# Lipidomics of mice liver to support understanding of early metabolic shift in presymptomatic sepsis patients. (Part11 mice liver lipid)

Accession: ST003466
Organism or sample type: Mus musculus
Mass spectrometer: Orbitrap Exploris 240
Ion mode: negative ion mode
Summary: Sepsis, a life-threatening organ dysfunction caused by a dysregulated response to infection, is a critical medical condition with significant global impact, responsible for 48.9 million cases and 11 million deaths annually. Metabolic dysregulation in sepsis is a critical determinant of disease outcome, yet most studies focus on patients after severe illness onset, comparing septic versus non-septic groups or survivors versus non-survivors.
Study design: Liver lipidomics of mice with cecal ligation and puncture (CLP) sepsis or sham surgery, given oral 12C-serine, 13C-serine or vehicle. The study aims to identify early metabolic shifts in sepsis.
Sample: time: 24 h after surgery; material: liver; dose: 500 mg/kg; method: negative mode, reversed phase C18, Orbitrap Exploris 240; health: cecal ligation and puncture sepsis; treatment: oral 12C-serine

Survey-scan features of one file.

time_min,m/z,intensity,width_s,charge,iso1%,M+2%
9.43,821.565,4.3e5,10,-,-,-
9.43,918.555,3.0e5,13,1,64,43
9.44,888.537,3.5e5,13,-,-,-
9.50,210.950,1.7e6,103,-,-,-
9.50,299.002,8.0e5,59,-,-,-
9.55,219.845,3.5e5,7,-,-,-
9.61,572.481,2.3e6,9,1,38,35
9.61,652.473,6.2e5,9,1,45,12
9.62,650.497,3.7e6,9,1,41,9
9.62,766.539,5.1e5,10,1,49,13
9.63,582.510,7.9e6,9,1,39,9
9.63,671.398,4.2e5,9,1,42,32
9.64,599.500,1.3e6,9,1,38,9
9.64,990.566,4.2e5,15,1,59,-
9.64,595.487,3.1e5,9,1,48,-
9.67,921.500,5.9e5,12,1,35,7
9.67,1052.535,4.8e5,15,-,-,-
9.68,854.591,2.2e7,11,1,54,16
9.68,984.549,9.6e5,13,1,62,21
9.68,859.529,9.4e5,12,1,34,-
9.68,844.562,6.0e5,13,-,-,-
9.69,790.539,2.5e7,11,1,51,14
9.69,922.578,2.0e6,13,1,51,17
9.69,926.514,4.8e5,14,1,57,-
9.69,906.556,3.2e5,13,1,57,18
9.70,920.497,1.1e6,12,-,-,-
9.71,830.591,3.7e6,16,1,52,16
9.71,858.526,2.0e6,12,-,-,-
9.71,988.484,4.9e5,14,1,61,30
9.71,845.566,3.1e5,12,1,81,-
9.74,249.978,3.4e5,5,-,-,-
9.80,816.554,5.3e5,10,1,57,16
9.82,880.606,9.6e5,11,1,53,18
9.90,304.914,6.7e5,17,1,6,-
9.90,242.943,3.6e5,15,1,5,-
9.92,219.845,4.6e5,14,-,-,-
9.92,221.842,3.2e5,14,-,-,-
9.96,341.049,4.2e5,22,-,-,-
10.02,766.539,1.1e6,11,1,51,16
10.04,966.565,8.6e5,16,1,55,15
10.05,346.018,6.0e5,27,-,-,-
10.05,1029.539,4.9e5,16,-,-,-
10.05,944.570,3.4e5,14,-,-,-
10.05,1096.525,3.2e5,17,1,62,22
10.06,820.563,1.2e6,14,1,50,43
10.06,882.553,6.9e5,13,1,47,18
10.07,830.591,4.6e7,13,1,50,14
10.07,898.578,3.7e6,14,-,-,-
10.07,960.549,2.0e6,14,1,55,16
10.07,847.580,4.6e5,15,1,49,16
10.07,914.552,4.3e5,13,-,-,-
10.08,1028.536,9.5e5,15,-,-,-
10.08,202.079,6.5e5,15,-,-,-
10.08,888.550,4.6e5,15,1,56,45
10.11,899.582,1.9e6,14,1,33,-
10.11,830.488,3.0e5,12,-,-,-
10.12,915.560,2.8e5,14,-,-,-
10.15,718.529,3.0e5,12,1,22,-
10.18,716.523,2.8e6,13,1,41,-
10.18,857.610,7.7e5,13,1,32,6
10.22,856.606,1.5e6,13,-,-,-
10.22,751.458,4.0e5,14,1,48,13
10.27,242.943,3.3e5,13,-,-,-
10.30,219.845,5.0e5,9,-,-,-
10.34,221.842,3.4e5,11,-,-,-
10.38,825.499,3.0e5,16,-,-,-
10.40,965.488,6.2e5,16,1,35,-
10.42,202.079,9.2e5,14,1,12,-
10.42,850.500,5.1e5,14,-,-,-
10.44,834.526,4.9e6,14,1,50,15
10.44,896.496,3.0e6,14,1,49,16
10.44,880.520,4.9e5,13,1,63,-
10.44,911.466,3.1e5,10,-,-,-
10.45,766.539,7.3e7,11,1,48,13
10.45,864.506,7.7e5,14,1,43,18
10.45,900.520,4.9e5,12,1,59,-
10.45,491.359,3.9e5,14,-,-,-
10.48,902.513,1.0e6,16,-,-,-
10.49,928.513,7.9e5,12,1,50,-
10.49,824.497,5.6e5,16,-,-,-
10.50,742.539,1.7e6,15,1,47,13
10.50,766.612,4.4e5,11,-,-,-
10.51,964.483,1.2e6,16,-,-,-
10.51,903.517,5.4e5,17,-,-,-
10.51,851.511,4.1e5,15,1,44,-
10.51,1026.454,3.9e5,16,-,-,-
10.51,886.484,3.8e5,16,-,-,-
10.54,1032.471,4.2e5,18,1,52,-
10.56,792.554,2.1e6,11,1,51,16
10.57,493.242,9.8e5,10,1,32,8
10.58,346.018,4.2e5,10,1,15,-
10.79,249.978,6.0e6,3,-,-,-
10.79,239.949,3.9e6,3,-,-,-
10.79,235.926,3.8e6,3,-,-,-
10.79,225.897,2.9e6,3,-,-,-
10.79,215.868,2.0e6,3,-,-,-
10.79,217.865,1.4e6,3,-,-,-
10.79,241.946,1.3e6,3,-,-,-
10.79,352.853,1.2e6,4,-,-,-
10.79,229.920,1.2e6,3,-,-,-
10.79,205.988,1.1e6,3,-,-,-
10.79,786.369,1.0e6,3,1,46,68
10.79,227.894,9.5e5,3,-,-,-
10.79,231.932,8.2e5,3,-,-,-
10.79,307.937,7.4e5,5,-,-,-
10.79,231.918,7.1e5,3,-,-,-
10.79,205.840,5.4e5,3,-,-,-
10.79,207.837,5.1e5,13,-,-,-
10.79,313.968,4.3e5,3,-,-,-
10.79,796.397,3.6e5,3,1,43,-
10.79,420.841,3.3e5,5,-,-,-
10.79,252.927,2.9e5,3,-,-,-
10.80,776.340,6.7e5,11,1,44,103
10.80,221.842,3.8e5,155,-,-,-
10.83,773.499,5.4e5,10,1,48,-
10.86,777.473,9.6e5,10,1,48,14
10.86,878.513,6.2e5,11,-,-,-
10.86,705.512,5.9e5,9,1,55,12
10.86,800.497,3.4e5,12,-,-,-
10.87,872.496,1.1e6,11,1,49,15
10.87,202.079,4.3e5,16,-,-,-
10.89,742.539,1.9e7,11,1,46,12
10.89,840.506,3.2e5,11,1,45,17
10.90,856.606,2.1e6,13,1,52,16
10.90,810.526,2.0e6,11,1,45,-
10.91,940.484,6.9e5,12,1,52,17
10.91,1008.471,2.9e5,12,-,-,-
10.94,750.544,4.5e5,11,-,-,-
10.96,768.554,9.4e5,12,1,43,11
10.98,774.544,4.4e5,11,1,48,-
10.99,219.845,5.4e5,155,-,-,-
11.03,207.837,3.8e5,60,-,-,-
11.03,205.840,3.7e5,93,-,-,-
11.54,780.554,4.6e5,15,1,52,14
11.67,844.607,4.2e5,14,1,51,15
11.70,792.554,4.0e5,12,1,48,14
11.74,768.554,1.3e6,12,1,48,15
11.87,750.544,6.7e5,12,1,45,-
11.95,803.628,5.6e5,13,-,-,-
11.96,830.646,4.7e5,14,1,31,5
11.99,829.643,9.5e5,14,-,-,-
12.06,780.554,6.1e5,13,1,46,14
12.17,249.978,4.1e5,3,1,10,-
12.17,235.926,3.1e5,3,-,-,-
12.30,249.978,3.5e5,3,-,-,-
12.46,855.659,6.6e5,14,1,53,16
12.48,341.049,3.9e5,153,-,-,-
12.51,832.607,2.5e6,15,1,46,14
12.52,900.594,3.4e5,15,1,46,17
12.72,794.570,3.9e5,13,1,49,-
12.78,304.914,8.3e5,173,-,-,-
13.07,762.369,3.1e5,7,1,39,66
13.09,752.341,6.0e5,7,1,48,105
13.10,681.512,1.1e6,6,1,45,12
13.10,749.499,6.6e5,7,1,42,-
13.10,325.184,3.2e5,16,1,25,-
13.10,680.515,3.0e5,6,-,-,-
13.11,753.473,6.1e5,7,1,47,-
13.12,440.889,3.0e5,158,-,-,-
13.15,831.659,2.9e5,6,1,52,-
13.16,494.245,3.1e5,22,-,-,-
13.17,858.622,1.1e6,6,1,56,17
13.19,744.554,2.1e6,5,1,47,15
13.19,812.542,4.0e5,6,1,43,18
13.19,778.356,3.7e5,7,1,44,86
13.21,707.527,1.4e6,5,1,48,11
13.21,779.489,7.9e5,5,1,43,14
13.21,775.515,7.6e5,6,1,45,12
13.21,706.530,3.6e5,5,-,-,-
13.22,770.570,6.6e5,9,1,54,12
13.22,662.573,5.7e5,5,1,47,12
13.23,1185.734,4.3e5,5,1,74,29
13.23,652.544,3.2e5,5,1,65,39
13.24,493.242,1.1e6,23,-,-,-
13.26,843.660,1.1e6,5,1,57,17
13.27,794.570,2.2e6,4,1,50,13
13.27,862.557,4.6e5,4,1,43,14
13.27,820.585,2.9e5,5,1,66,15
13.28,817.644,8.3e5,5,1,53,14
13.39,778.575,4.2e5,4,1,53,12
13.40,802.575,3.8e5,4,1,43,-
13.46,692.340,3.2e5,4,1,34,-
13.47,310.931,3.4e5,95,1,7,-
13.50,378.918,3.6e5,35,-,-,-
13.57,607.328,4.9e5,41,-,-,-
13.58,942.647,3.5e5,5,1,48,-
13.58,494.245,3.3e5,10,1,23,-
13.59,202.079,2.4e6,5,1,11,-
13.59,993.649,1.3e6,5,1,59,18
13.59,299.002,6.4e5,25,-,-,-
13.59,1055.619,6.4e5,5,1,69,24
13.59,915.632,6.2e5,5,1,67,49
13.59,203.087,5.0e5,5,-,-,-
13.59,1061.636,4.8e5,5,1,50,18
13.59,874.664,4.3e5,5,1,60,-
13.59,778.575,3.9e5,4,1,40,-
13.59,1123.607,3.0e5,5,1,62,-
13.59,973.645,2.9e5,4,1,67,-
13.60,857.675,2.5e7,4,1,56,14
13.60,925.662,4.3e6,5,1,54,19
13.60,847.645,1.1e6,4,1,60,44
13.60,987.633,8.9e5,5,1,64,21
13.60,983.617,3.5e5,6,1,70,39
13.60,941.635,3.3e5,5,-,-,-
13.60,909.637,2.9e5,5,1,71,-
13.61,493.242,1.1e6,10,-,-,-
13.61,221.025,9.5e5,10,1,7,17
13.62,831.659,1.4e7,5,1,52,17
13.62,899.646,2.4e6,5,1,58,15
13.62,967.634,7.8e5,5,1,61,18
13.62,491.359,7.2e5,10,1,34,-
13.62,961.617,6.0e5,4,1,54,17
13.62,346.018,4.8e5,10,-,-,-
13.62,889.617,4.0e5,5,1,41,46
13.63,821.630,6.5e5,5,1,52,48
13.63,1029.604,3.5e5,5,1,63,28
13.64,725.499,4.3e5,3,1,37,-
13.64,657.512,3.7e5,4,1,37,-
13.65,729.473,5.6e5,4,1,46,-
13.65,860.638,3.3e5,7,1,45,16
13.70,751.515,5.3e5,5,1,42,10
13.71,683.528,7.5e5,4,1,48,11
13.71,755.489,4.9e5,4,1,43,12
13.76,709.543,5.3e5,5,1,41,9
13.76,781.504,3.9e5,4,1,56,13
13.81,664.588,5.0e6,4,1,45,11
13.81,654.559,2.8e6,4,-,-,-
13.81,638.573,2.0e6,5,1,44,12
13.81,655.563,1.9e6,4,1,60,20
13.81,681.578,1.7e6,4,-,-,-
13.81,732.576,1.6e6,5,1,49,10
13.81,628.544,1.2e6,4,1,41,34
13.81,677.566,9.3e5,3,1,48,12
13.81,772.586,4.3e5,4,1,42,11
13.82,706.560,7.1e5,4,1,54,-
13.82,778.568,4.0e5,3,1,61,-
13.82,651.550,3.5e5,4,1,52,11
13.83,854.672,1.4e6,5,1,57,19
13.83,844.643,6.0e5,4,1,49,40
13.83,922.659,4.2e5,3,1,58,11
13.84,859.690,7.5e5,5,1,59,17
13.85,828.656,1.3e6,4,1,55,17
13.85,896.643,4.0e5,4,1,63,-
13.86,818.628,5.6e5,4,1,56,39
13.88,758.591,1.4e6,4,1,47,9
13.88,707.594,1.4e6,4,1,47,13
13.89,690.604,3.7e6,4,1,49,12
13.89,680.575,2.0e6,4,-,-,-
13.89,703.581,1.0e6,4,1,48,14
13.89,682.575,8.8e5,4,1,42,9
13.89,804.582,3.2e5,4,1,68,20
13.94,845.675,2.4e6,5,1,49,13
13.94,913.662,6.1e5,5,1,53,18
14.02,666.604,5.4e5,4,1,42,11
14.10,678.604,1.0e6,4,1,47,13
14.10,668.575,5.9e5,4,1,67,45
14.10,695.594,4.1e5,4,1,50,12
14.10,691.581,4.0e5,4,1,41,11
14.10,746.591,3.7e5,4,1,42,8
14.11,652.589,4.3e5,4,1,48,-
14.20,678.604,3.8e5,4,1,38,-
14.21,859.690,4.7e6,5,1,51,16
14.21,927.678,1.2e6,5,1,52,16
14.21,995.665,5.5e5,5,1,55,16
14.24,757.505,5.3e5,5,1,42,13
14.24,753.530,4.3e5,5,1,48,11
14.24,685.543,4.3e5,5,1,42,10
14.36,692.619,2.1e7,4,1,50,12
14.36,682.591,9.0e6,4,1,55,38
14.36,760.607,6.1e6,4,1,48,10
14.36,709.609,5.9e6,4,1,42,12
14.36,705.597,3.3e6,5,1,54,16
14.36,806.596,1.3e6,5,1,65,20
14.36,242.943,6.0e5,211,-,-,-
14.36,762.582,4.5e5,5,1,68,22
14.36,1330.211,3.3e5,3,1,105,77
14.36,771.478,3.0e5,5,1,56,85
14.37,202.079,1.5e6,5,1,12,-
14.37,203.087,3.9e5,5,-,-,-
14.37,781.508,2.9e5,5,1,55,52
14.39,666.604,6.3e6,4,1,46,11
14.40,656.575,2.5e6,5,1,47,33
14.40,734.591,2.1e6,3,1,44,10
14.40,856.688,5.5e5,5,1,47,21
14.40,780.581,5.0e5,3,1,51,20
14.40,310.931,4.3e5,220,-,-,-
14.41,679.582,1.3e6,4,1,47,13
14.55,684.607,5.8e5,4,1,67,38
14.55,711.625,4.1e5,5,1,57,13
14.55,707.613,3.3e5,4,1,50,-
14.55,762.622,2.9e5,5,1,52,9
14.56,694.635,1.4e6,3,1,51,11
14.57,668.620,4.6e5,3,1,44,11
14.65,680.620,1.0e6,4,1,48,12
14.65,670.591,5.4e5,4,1,49,40
14.65,697.610,4.5e5,4,1,43,11
14.65,693.597,4.5e5,4,1,48,13
14.65,748.607,3.2e5,4,1,57,7
14.89,694.635,2.8e6,4,1,47,12
14.89,684.606,1.5e6,4,1,48,35
14.89,707.613,1.1e6,4,1,53,14
14.89,711.625,1.1e6,4,1,45,12
14.89,762.622,8.0e5,4,1,50,11
14.89,808.612,3.0e5,4,1,62,23
15.17,1421.949,7.9e5,4,1,81,35
15.21,1447.965,2.6e6,5,1,92,41
15.21,1469.947,8.9e5,4,1,88,48
15.28,1473.980,3.1e5,5,1,88,39
15.44,1449.980,1.0e6,5,1,89,43
15.44,1471.962,3.4e5,5,1,90,47
16.15,378.918,4.6e5,265,-,-,-
20.72,333.938,3.2e5,176,-,-,-
20.94,367.906,3.4e5,142,1,19,9
20.98,306.919,6.7e5,203,-,-,-
20.98,238.932,5.4e5,247,-,-,-
20.98,442.894,5.1e5,106,1,8,36
20.98,374.906,4.9e5,119,-,-,-
20.99,578.869,6.1e5,66,1,12,38
20.99,510.881,5.7e5,100,-,-,-
20.99,646.856,5.4e5,12,-,-,-
20.99,714.843,5.1e5,8,-,-,-
20.99,782.830,4.8e5,7,-,-,-
20.99,850.818,2.9e5,7,-,-,-
21.01,202.079,1.5e6,7,1,12,-
21.01,860.847,5.9e5,6,1,15,-
21.01,702.877,5.3e5,6,1,22,-
21.01,838.853,2.9e5,5,-,-,-
21.02,316.948,2.8e6,8,1,6,3
21.02,588.897,2.3e6,6,1,11,4
21.02,520.910,2.2e6,7,1,8,5
21.02,384.935,2.1e6,7,1,7,-
21.02,656.885,1.5e6,6,1,12,7
21.02,362.941,1.5e6,7,1,21,16
21.02,724.872,1.2e6,6,1,13,6
21.02,792.860,9.4e5,5,1,17,7
21.02,808.834,5.9e5,4,1,27,22
21.02,566.903,5.5e5,7,1,31,13
21.02,235.926,5.4e5,10,-,-,-
21.02,634.890,4.9e5,7,1,28,25
21.02,876.820,4.3e5,5,1,35,-
21.02,928.835,4.3e5,6,-,-,-
21.02,498.915,4.2e5,7,1,31,27
21.02,203.087,3.4e5,6,-,-,-
21.02,770.865,3.3e5,6,1,37,24
21.02,996.822,3.3e5,5,-,-,-
21.03,248.960,3.0e6,10,1,6,-
21.03,452.922,2.4e6,7,1,9,3
21.03,226.966,1.1e6,11,-,-,-
21.03,294.953,9.4e5,9,1,15,16
21.03,604.871,8.5e5,6,-,-,-
21.03,672.858,7.8e5,5,-,-,-
21.03,378.918,7.1e5,9,-,-,-
21.03,536.884,6.8e5,5,-,-,-
21.03,740.846,6.5e5,5,-,-,-
21.03,514.893,6.3e5,7,-,-,-
21.03,446.905,5.8e5,7,-,-,-
21.03,718.854,5.5e5,6,1,21,-
21.03,468.896,5.1e5,6,-,-,-
21.03,310.931,4.7e5,15,-,-,-
21.03,430.928,4.6e5,7,1,20,-
21.03,786.841,4.0e5,7,1,28,26
21.03,922.817,4.0e5,5,-,-,-
21.03,854.829,3.8e5,6,1,37,20
21.03,866.796,3.5e5,7,-,-,-
21.03,944.808,3.0e5,5,1,24,-
21.04,582.880,6.4e5,7,1,15,-
21.04,650.867,5.8e5,7,1,15,-
21.06,254.917,3.3e5,11,-,-,-
21.06,322.904,3.0e5,8,-,-,-
21.20,249.978,3.5e5,3,-,-,-
21.20,225.897,3.2e5,6,-,-,-
21.26,215.868,4.6e5,4,-,-,-
21.26,239.949,3.6e5,3,-,-,-
